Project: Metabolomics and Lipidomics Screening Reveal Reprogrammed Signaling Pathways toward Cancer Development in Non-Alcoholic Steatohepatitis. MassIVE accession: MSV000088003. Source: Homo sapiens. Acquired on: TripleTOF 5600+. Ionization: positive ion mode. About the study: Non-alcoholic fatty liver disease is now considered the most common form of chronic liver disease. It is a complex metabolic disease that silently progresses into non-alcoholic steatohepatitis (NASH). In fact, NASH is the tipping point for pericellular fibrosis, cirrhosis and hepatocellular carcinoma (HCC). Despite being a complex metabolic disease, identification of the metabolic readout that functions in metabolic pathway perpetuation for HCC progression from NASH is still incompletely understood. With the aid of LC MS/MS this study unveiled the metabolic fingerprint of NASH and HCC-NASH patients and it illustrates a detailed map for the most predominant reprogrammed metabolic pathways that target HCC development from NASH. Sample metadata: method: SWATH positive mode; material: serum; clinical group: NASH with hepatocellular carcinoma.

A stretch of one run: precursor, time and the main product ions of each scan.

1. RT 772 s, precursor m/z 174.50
s (above 20% of base peak): 130.064 170.098 | m (5-20%): 77.038 89.060 107.083 135.041 149.024 159.080 162.057 163.073

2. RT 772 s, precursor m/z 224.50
s (above 20% of base peak): 130.066 149.024 163.076 181.087 205.160 | m (5-20%): 105.033 139.039 159.065 182.093 220.181

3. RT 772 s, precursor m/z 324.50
s (above 20% of base peak): 296.142 314.151 315.146 316.253 | m (5-20%): 199.169 269.137 271.116 277.221 285.123 320.296

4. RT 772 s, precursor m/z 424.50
s (above 20% of base peak): 339.270 414.301 415.302 | m (5-20%): 321.260 340.278 341.248 411.231 412.297 416.310 417.260

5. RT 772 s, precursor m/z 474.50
s (above 20% of base peak): 414.299 464.283 465.280 | m (5-20%): 201.164 339.267 341.023 415.303 445.117 466.288 472.307

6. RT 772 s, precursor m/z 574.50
s (above 20% of base peak): 285.126 287.140 299.142 568.247 569.251 | m (5-20%): 282.113 286.130 300.144 560.241 570.255

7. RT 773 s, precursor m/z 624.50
s (above 20% of base peak): 299.141 381.317 399.328 427.156 575.355 593.370 607.247 610.182 611.183 611.377

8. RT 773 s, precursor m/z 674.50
s (above 20% of base peak): 299.141 429.168 491.315 529.207 665.245 667.349 668.355 669.351 671.213 | m (5-20%): 629.227

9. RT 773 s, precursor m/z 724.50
s (above 20% of base peak): 129.101 159.090 499.113 515.107 703.197 705.305 719.229 720.237 721.213 722.224

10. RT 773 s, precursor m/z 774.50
s (above 20% of base peak): 70.066 86.098 120.082 129.103 130.066 136.077 159.093 762.896 763.404 763.905

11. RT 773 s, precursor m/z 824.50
s (above 20% of base peak): 70.066 86.097 120.081 129.103 159.094 762.900 763.405 805.437 805.533 806.725

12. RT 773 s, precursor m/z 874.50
s (above 20% of base peak): 120.081 129.104 853.017 854.301 855.111 855.500 855.654 856.280 856.908 863.977

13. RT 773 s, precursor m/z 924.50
s (above 20% of base peak): 908.046 908.895 909.257 909.453 910.102 910.802 911.304 911.488 912.000 914.617

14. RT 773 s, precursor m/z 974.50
s (above 20% of base peak): 969.140 969.342 970.500 970.671 970.812 971.232 971.937 972.105 972.275 972.872

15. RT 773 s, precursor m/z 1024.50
s (above 20% of base peak): 1005.307 1006.787 1006.910 1007.574 1008.141 1008.278 1008.452 1009.633 1010.976 1011.215

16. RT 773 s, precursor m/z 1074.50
s (above 20% of base peak): 1051.496 1052.034 1052.398 1052.985 1053.667 1059.745 1065.535 1068.581

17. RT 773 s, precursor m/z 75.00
s (above 20% of base peak): 59.050 61.039 | m (5-20%): 53.003 53.037 54.003 55.054 58.868 59.000 60.043 69.048

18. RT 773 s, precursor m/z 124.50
s (above 20% of base peak): 58.067 59.050 59.072 65.039 72.080 73.066 84.959 93.057 118.090 121.029

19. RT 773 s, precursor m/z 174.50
s (above 20% of base peak): 105.070 130.063 149.022 157.094 | m (5-20%): 77.035 84.963 128.060 147.117 162.054 163.076

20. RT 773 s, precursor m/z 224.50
s (above 20% of base peak): 130.064 149.022 159.065 163.074 175.150 181.084 205.159 | m (5-20%): 105.032 129.068 220.182

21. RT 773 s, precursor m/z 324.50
s (above 20% of base peak): 269.131 285.123 296.138 314.149 315.148 320.296 | m (5-20%): 243.151 271.111 291.193 303.167

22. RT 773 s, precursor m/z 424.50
s (above 20% of base peak): 341.248 414.302 415.304 | m (5-20%): 159.117 321.265 339.268 342.255 359.261 412.297 417.255

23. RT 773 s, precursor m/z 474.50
s (above 20% of base peak): 341.014 414.295 464.281 465.288 472.304 | m (5-20%): 339.265 415.300 429.087 445.113 466.296

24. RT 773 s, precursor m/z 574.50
s (above 20% of base peak): 285.125 287.140 299.141 568.248 569.248 | m (5-20%): 282.114 286.128 300.144 301.151 570.251

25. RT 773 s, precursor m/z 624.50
s (above 20% of base peak): 299.141 355.066 381.316 399.327 417.334 557.346 575.358 593.368 607.244 610.177

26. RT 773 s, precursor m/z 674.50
s (above 20% of base peak): 299.136 429.165 491.312 529.206 629.222 651.360 665.247 667.345 668.345 671.206

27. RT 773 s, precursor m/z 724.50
s (above 20% of base peak): 120.081 159.091 499.119 515.110 703.203 704.206 705.276 719.228 721.216 722.214

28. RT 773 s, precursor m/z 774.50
s (above 20% of base peak): 70.065 86.097 120.082 129.103 159.092 719.378 762.909 763.408 763.907 765.441

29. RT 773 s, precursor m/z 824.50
s (above 20% of base peak): 70.065 86.097 120.082 129.104 159.094 762.909 763.409 806.448 806.873 821.772

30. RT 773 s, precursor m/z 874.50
s (above 20% of base peak): 120.080 129.101 159.091 854.327 854.526 855.575 855.751 856.529 856.837 860.427
